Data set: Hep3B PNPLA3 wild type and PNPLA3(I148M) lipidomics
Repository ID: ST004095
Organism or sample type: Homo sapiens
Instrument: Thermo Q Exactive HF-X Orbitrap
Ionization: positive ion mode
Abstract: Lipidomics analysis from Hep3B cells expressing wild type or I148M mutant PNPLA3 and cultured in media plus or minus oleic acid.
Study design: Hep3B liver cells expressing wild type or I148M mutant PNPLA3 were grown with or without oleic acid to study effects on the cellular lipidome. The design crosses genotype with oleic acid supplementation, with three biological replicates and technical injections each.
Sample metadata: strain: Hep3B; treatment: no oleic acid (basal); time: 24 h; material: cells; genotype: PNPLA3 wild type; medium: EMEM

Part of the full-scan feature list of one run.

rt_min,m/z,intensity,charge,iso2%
12.27,814.5587,5.4e7,1,14
12.27,838.5586,1.1e7,1,19
12.30,701.6186,1.4e7,1,-
12.31,685.6238,7.7e6,-,-
12.37,798.6000,3.1e7,1,13
12.38,794.6056,1.1e7,1,-
12.38,768.5900,8.0e6,1,-
12.45,860.6157,1.9e7,1,-
12.46,731.6058,2.2e8,1,11
12.46,834.6000,1.3e8,1,-
12.47,756.5513,2.2e7,1,-
12.49,836.6144,6.9e7,1,15
12.49,742.5375,2.3e7,1,-
12.52,734.5690,1.4e9,1,12
12.52,1468.1307,2.0e7,1,42
12.55,1494.1461,4.6e7,1,48
12.55,906.6063,1.0e7,1,14
12.55,862.6301,1.0e7,1,18
12.55,629.5497,9.9e6,1,17
12.59,760.6480,1.6e7,-,-
12.59,818.5689,8.6e6,1,16
12.62,760.5846,3.2e9,1,13
12.62,1520.1622,1.0e8,1,52
12.65,792.5529,1.4e8,1,17
12.65,1552.1302,1.8e7,1,58
12.66,754.4869,1.0e7,-,-
12.66,766.7558,9.4e6,-,-
12.68,1546.1775,3.2e7,1,45
12.68,764.5962,1.3e7,-,-
12.69,692.5218,7.4e6,1,-
12.72,840.5741,8.5e6,1,17
12.79,786.6001,7.5e8,1,13
12.79,757.6214,2.1e7,1,13
12.79,605.5500,8.1e6,1,-
12.79,820.5847,7.6e6,1,22
12.81,577.5186,2.5e7,1,-
12.82,718.5376,3.0e8,1,11
12.82,1478.1150,1.8e7,1,51
12.84,1504.1310,1.9e7,1,49
12.85,1462.0838,8.7e6,1,51
12.86,983.8742,3.3e7,1,30
12.89,744.5535,3.0e8,1,12
12.89,836.6156,3.6e7,1,16
12.89,603.5342,1.8e7,1,-
12.89,808.5820,9.4e6,-,-
12.94,810.6000,2.8e8,1,-
12.97,1512.0999,9.9e6,1,45
13.00,1554.1467,8.7e6,1,50
13.00,790.5303,8.0e6,1,-
13.02,1528.1312,1.7e7,1,46
13.04,768.5532,1.3e9,1,13
13.04,1536.0996,9.7e7,1,48
13.04,627.5341,6.5e7,1,13
13.12,794.5676,8.4e7,1,15
13.12,790.5608,1.9e7,1,17
13.12,605.5499,9.6e6,1,-
13.14,748.5849,6.1e7,1,13
13.15,733.6210,1.1e7,1,17
13.20,782.5671,1.8e7,1,-
13.28,744.5536,2.1e8,1,13
13.28,603.5343,1.4e7,1,-
13.28,766.5353,7.8e6,1,-
13.34,808.5822,2.2e7,1,-
13.39,631.5656,1.1e7,1,11
13.39,908.6216,1.1e7,1,17
13.42,756.5531,1.2e7,1,-
13.43,758.2216,6.9e7,1,58
13.43,776.5589,8.4e6,1,18
13.50,563.4643,1.3e7,1,8
13.50,745.6210,1.0e7,1,12
13.56,589.4799,2.4e7,1,9
13.56,1155.9707,7.8e6,1,36
13.59,584.5246,1.7e7,1,10
13.59,639.4955,9.2e6,1,11
13.61,634.5401,1.2e7,1,10
13.61,313.2734,8.6e6,1,-
13.64,758.5692,1.7e7,1,-
13.64,660.5559,1.2e7,1,10
13.64,311.2578,1.0e7,1,4
13.64,1181.9864,7.7e6,1,32
13.66,774.6004,1.5e8,1,12
13.66,800.6159,6.4e7,1,15
13.66,610.5402,2.7e7,1,9
13.66,794.5688,2.5e7,1,-
13.66,838.6312,2.4e7,1,19
13.66,339.2891,8.5e6,1,-
13.66,744.5901,7.8e6,1,-
13.67,732.5534,3.2e7,-,-
13.67,615.4956,2.5e7,1,10
13.67,814.6223,1.5e7,-,-
13.67,631.4695,8.1e6,1,11
13.68,770.5692,9.1e7,1,15
13.72,733.5568,1.4e7,-,-
13.73,812.6159,1.1e8,1,-
13.73,796.5825,1.4e7,1,-
13.83,752.5586,1.2e7,1,12
13.91,1220.3450,1.1e7,1,-
13.92,548.5400,1.7e7,1,-
13.92,566.5505,1.3e7,1,9
13.92,588.5324,1.0e7,1,9
13.94,615.4957,1.6e7,1,9
13.96,610.5405,9.2e6,1,10
13.97,636.5560,1.0e7,1,10
14.00,641.5113,1.2e7,1,11
14.02,746.6051,1.8e7,1,9
14.14,796.5846,3.0e7,1,14
14.19,770.5693,7.1e7,1,-
14.28,785.6529,4.5e7,1,14
14.32,759.6373,1.0e8,1,12
14.34,822.5997,2.4e7,1,18
14.34,836.6139,9.3e6,1,-
14.35,864.6470,9.4e6,1,19
14.37,784.5833,1.4e7,1,-
14.37,720.5538,1.2e7,1,11
14.40,762.6004,2.2e8,1,12
14.41,772.5847,4.3e7,1,-
14.43,814.6315,1.7e8,1,15
14.43,811.6682,1.2e8,1,15
14.46,789.6193,3.2e8,-,-
14.47,788.6812,8.2e6,1,-
14.47,768.5516,7.7e6,1,-
14.49,746.5692,2.3e8,1,13
14.49,791.6250,1.8e7,-,-
14.49,605.5500,1.6e7,1,10
14.49,1534.1779,8.0e6,1,43
14.50,788.6524,9.9e6,1,-
14.53,788.6161,6.4e8,-,-
14.53,790.6222,8.9e7,-,-
14.55,822.5997,1.9e7,1,18
14.60,810.5980,3.7e7,1,-
14.64,832.2402,7.6e7,1,67
14.71,785.6532,7.2e7,1,14
14.72,796.5846,2.4e7,1,22
14.78,1294.3637,8.2e6,1,-
14.95,1134.7876,1.1e7,1,26
15.06,772.5850,1.4e7,1,-
15.10,799.6686,4.4e7,1,15
15.13,1281.8406,9.3e6,1,29
15.13,1160.0025,7.5e6,1,31
15.15,586.5403,2.7e7,1,10
15.15,591.4958,1.7e7,1,8
15.15,551.5032,1.6e7,1,8
15.15,1186.0182,1.4e7,1,33
15.15,1181.0628,8.4e6,1,34
15.16,313.2735,5.3e7,1,3
15.16,577.5189,3.0e7,1,10
15.18,612.5560,8.7e7,1,10
15.18,617.5113,3.4e7,1,9
15.18,1108.7715,1.8e7,1,24
15.18,1207.0782,9.3e6,1,34
15.18,633.4853,8.8e6,1,14
15.19,339.2892,6.3e7,1,3
15.19,1212.0338,1.3e7,1,39
15.21,638.5716,8.1e7,1,11
15.22,603.5345,1.9e7,1,11
15.22,1238.0495,1.1e7,1,36
15.25,643.5269,2.9e7,1,-
15.25,659.5010,9.8e6,1,15
15.29,662.5717,3.2e7,1,12
15.30,667.5272,2.0e7,1,11
15.39,773.6533,1.8e7,1,14
15.39,802.6320,7.7e6,1,-
15.48,780.5901,7.9e6,1,11
15.56,1369.3839,1.0e7,1,85
15.61,906.2593,8.6e7,1,81
15.61,933.2699,1.3e7,1,76
15.62,799.6687,2.3e7,1,18
15.70,646.6131,3.0e7,1,13
15.70,628.6026,2.3e7,1,15
15.70,668.5946,2.1e7,1,11
15.72,810.6817,2.2e7,1,16
15.72,832.6624,8.5e6,1,17
15.75,813.6843,4.4e8,1,15
15.80,835.6659,4.4e7,1,15
15.83,774.6009,1.5e7,1,14
15.89,620.5975,1.9e7,1,11
15.89,602.5869,1.7e7,1,-
15.89,642.5793,1.3e7,1,10
15.92,784.6661,2.9e7,1,13
15.92,806.6480,9.2e6,1,16
15.92,766.6553,8.1e6,1,15
16.01,842.6631,1.1e7,1,16
16.03,787.6689,2.0e8,1,14
16.03,809.6507,1.8e7,1,16
16.08,816.6477,2.1e7,1,-
16.10,790.6314,1.1e7,1,13
16.16,656.5951,8.5e6,1,17
16.16,634.6132,7.5e6,1,12
16.19,824.6158,2.0e7,1,18
16.31,835.6663,1.0e7,1,24
16.34,813.6845,1.3e8,1,24
16.37,980.2784,8.2e7,1,90
16.37,1007.2888,8.9e6,1,91
16.48,1136.8031,2.9e7,1,26
16.48,671.5584,1.5e7,1,9
16.50,666.6029,1.9e7,1,14
16.53,827.7001,1.0e7,1,16
16.54,619.5272,1.4e7,1,10
16.54,614.5718,1.3e7,1,8
16.54,798.6818,1.2e7,1,16
16.54,634.6133,8.0e6,1,17
16.56,341.3050,1.1e7,1,-
16.57,640.5875,1.8e7,1,11
16.57,645.5428,1.3e7,1,10
16.71,648.6289,8.0e7,1,11
16.71,692.6663,1.1e7,1,12
16.72,630.6184,6.6e7,1,15
16.72,670.6107,4.3e7,1,11
16.74,801.6846,5.8e7,1,15
16.77,967.8802,1.5e7,1,26
16.88,606.6178,1.0e7,1,10
16.89,622.6134,3.1e7,1,11
16.89,604.6028,2.9e7,1,-
16.89,644.5954,2.1e7,1,11
16.97,1054.2973,7.2e7,1,101
16.97,1082.3085,1.1e7,1,64
16.97,1081.3080,9.8e6,-,-
17.07,812.6975,6.3e7,1,16
17.07,794.6868,1.8e7,1,16
17.07,834.6791,1.5e7,1,16
17.10,841.7158,1.8e7,1,18
17.12,648.6290,5.7e7,1,12
17.12,630.6184,4.4e7,1,17
17.12,670.6107,3.0e7,1,12
17.12,692.6663,9.2e6,1,12
17.30,852.6472,1.2e7,1,22
17.32,837.6819,2.0e7,1,15
17.33,815.7002,2.4e8,1,15
17.34,967.8803,3.0e7,1,25
17.43,636.6290,1.4e7,1,11
17.43,618.6184,1.2e7,1,19
17.43,658.6114,1.1e7,1,10
17.47,1128.3162,6.4e7,1,104
17.48,1283.1578,7.8e6,1,41
17.50,1266.1312,1.2e7,1,40
17.88,1202.3349,5.4e7,1,-
17.91,650.6445,1.3e8,1,12
17.91,632.6340,1.0e8,1,19
17.91,672.6264,4.9e7,1,11
17.91,694.6818,1.2e7,1,11
18.19,812.6550,1.2e7,1,16
18.22,1388.9598,9.6e6,1,37
18.25,1276.3536,3.4e7,1,-
18.31,1414.9749,1.9e7,1,38
18.37,738.6607,1.3e7,1,14
18.41,1440.9904,2.0e7,1,40
18.52,882.7332,5.4e7,1,21
18.54,1467.0058,1.1e7,1,47
18.57,1350.3728,2.6e7,1,-
18.60,764.6761,1.2e7,-,-
18.60,636.6653,1.1e7,1,12
18.65,1390.9756,1.0e7,1,40
18.67,678.6759,1.1e7,1,12
18.67,660.6652,8.1e6,1,13
18.71,1416.9903,3.6e7,1,41
18.73,790.6918,1.0e7,1,-
18.74,866.7235,1.2e7,1,-
18.76,840.7074,1.1e7,1,-
18.79,383.3306,7.7e6,1,-
18.82,1443.0060,4.9e7,1,42
18.85,1425.3919,2.5e7,1,97
18.85,1424.3912,1.8e7,-,-
18.92,1469.0217,2.5e7,1,43
19.00,816.7070,1.5e7,1,-
19.00,842.7228,1.1e7,1,-
19.06,797.6624,1.8e7,1,16
19.07,792.7072,1.7e8,1,18
19.07,521.4561,1.2e7,1,-
19.09,766.6916,2.2e8,1,15
19.09,771.6467,1.8e7,1,17
19.09,495.4406,1.1e7,1,8
19.10,740.6759,7.7e7,1,15
19.10,1498.4094,1.4e7,1,-
19.10,549.4876,8.1e6,1,-
19.12,1419.0053,1.8e7,1,42
19.18,818.7228,6.7e7,1,-
19.18,1445.0211,4.6e7,1,41
19.22,868.7384,3.2e7,1,-
19.22,842.7227,2.4e7,1,-
19.28,1471.0368,3.8e7,1,42
19.29,880.7174,1.6e8,1,22
19.29,863.6909,5.0e7,1,23
19.29,907.7280,2.1e7,1,24
19.29,885.6726,1.2e7,1,23
19.32,944.7697,9.8e6,1,-
19.34,1573.4292,1.4e7,1,-
19.34,1572.4293,8.7e6,-,-
19.38,806.7229,7.6e7,1,18
19.38,844.7384,5.9e7,1,-
19.38,811.6782,7.7e6,1,-
19.40,780.7072,7.8e7,1,16
19.40,920.7696,4.2e7,1,-
19.41,894.7541,1.1e8,1,-
19.41,868.7384,8.3e7,1,-
19.41,899.7095,9.3e6,1,-
19.41,785.6624,8.6e6,1,17
19.43,832.7386,3.0e7,1,20
19.43,754.6915,2.2e7,1,14
19.49,946.7854,9.9e6,1,-
19.50,858.7543,8.6e6,1,-
19.55,1647.4481,1.0e7,1,-
19.59,1447.0364,1.2e7,1,42
19.61,1473.0517,1.1e7,1,43
19.61,875.7093,1.0e7,1,21
19.62,870.7542,1.0e8,1,23
19.62,896.7698,6.9e7,1,27
19.62,844.7386,6.6e7,1,-
19.65,825.6938,2.5e7,1,18
19.65,841.6675,8.9e6,1,21
19.67,575.5029,2.8e7,1,-
19.68,820.7383,8.9e8,1,18
19.68,848.7602,7.1e7,1,-
19.68,1623.4434,3.4e7,1,59
19.68,1649.4582,1.3e7,1,59
19.70,1597.4282,4.6e7,1,66
19.70,1603.3869,8.9e6,1,21
19.70,908.7703,7.7e6,1,-
19.71,794.7228,1.1e9,1,16
19.71,549.4874,6.1e7,1,-
19.71,521.4561,5.0e7,1,-
19.71,1571.4125,4.8e7,1,73
19.71,577.5187,2.0e7,1,7
19.72,495.4404,4.8e7,1,6
19.72,523.4721,4.4e7,1,10
19.72,1545.3958,2.7e7,1,58
19.72,799.6780,2.1e7,1,16
19.72,547.4717,1.8e7,1,-
19.74,768.7072,4.2e8,1,15
19.74,773.6627,9.1e6,1,16
19.75,551.5032,1.5e7,1,-
19.75,1721.4666,9.5e6,1,-
19.78,922.7850,3.8e7,1,27
19.80,846.7541,3.4e8,1,-
19.80,896.7695,1.1e8,1,-
19.81,851.7095,1.7e7,1,18
19.83,870.7541,9.2e7,1,-
19.87,782.7229,2.8e7,1,15
19.89,884.7698,1.6e7,1,-
19.89,910.7851,1.1e7,1,-
19.90,877.7250,8.8e6,1,-
19.92,858.7544,8.2e6,-,-
19.92,1423.0368,7.6e6,1,34
19.93,872.7695,1.7e8,1,-
19.95,860.7698,1.5e8,1,21
19.95,948.8010,6.3e7,1,-
19.96,839.7096,1.5e7,1,17
19.98,834.7541,3.8e8,1,19
19.98,922.7853,2.5e8,1,-
19.99,808.7384,3.7e8,1,17
19.99,535.4716,1.3e7,1,-
19.99,813.6936,1.3e7,1,23
19.99,563.5031,1.2e7,1,-
19.99,523.4717,8.3e6,1,-
20.01,896.7696,2.3e8,1,-
20.01,782.7227,9.8e7,1,14
20.02,681.6502,1.3e7,1,-
20.02,901.7248,8.6e6,1,-
20.04,974.8165,1.0e7,1,-
20.05,886.7854,4.1e7,1,25
20.10,950.8165,6.1e7,1,31
20.11,929.7563,1.6e7,1,19
20.13,924.8010,2.1e8,1,26
20.14,903.7409,1.6e7,1,16
20.14,912.8001,7.5e6,1,37
20.16,898.7855,3.6e8,1,21
20.16,796.7384,2.2e7,1,-
20.16,976.8319,1.0e7,1,35
20.17,872.7698,1.3e8,1,-
20.17,879.7404,1.4e7,1,22
20.17,1755.5375,7.5e6,1,55
20.18,1729.5225,8.0e6,1,-
20.20,874.7851,9.5e8,1,20
20.20,603.5342,3.7e7,1,11
20.20,1731.5343,1.7e7,1,69
20.20,1686.5574,1.3e7,1,84
20.21,829.7979,4.0e8,1,16
20.21,575.5030,6.0e7,1,-
20.21,1705.5218,5.0e7,1,70
20.21,1660.5379,3.7e7,1,71
20.21,570.5467,3.0e7,1,-
20.21,828.7912,2.0e7,-,-
20.21,854.7279,1.1e7,-,-
20.23,848.7697,1.9e9,1,20
20.23,1679.5065,9.5e7,1,77
20.23,1634.5213,2.7e7,1,61
20.24,1653.4906,1.5e8,1,72
20.24,577.5186,7.8e7,1,10
20.26,822.7541,1.9e9,1,17
20.26,1627.4749,1.5e8,1,67
20.26,549.4874,1.2e8,1,-
20.26,827.7099,1.4e7,1,38
20.29,796.7384,8.4e8,1,15
20.29,1601.4593,8.8e7,1,61
20.29,523.4717,8.3e7,1,8
20.29,1575.4440,2.9e7,1,58
20.30,551.5032,7.1e7,1,7
20.30,801.6943,9.9e6,1,-
20.32,950.8160,2.5e7,1,32
20.33,874.7855,7.5e8,1,22
20.33,601.5186,1.6e7,1,-
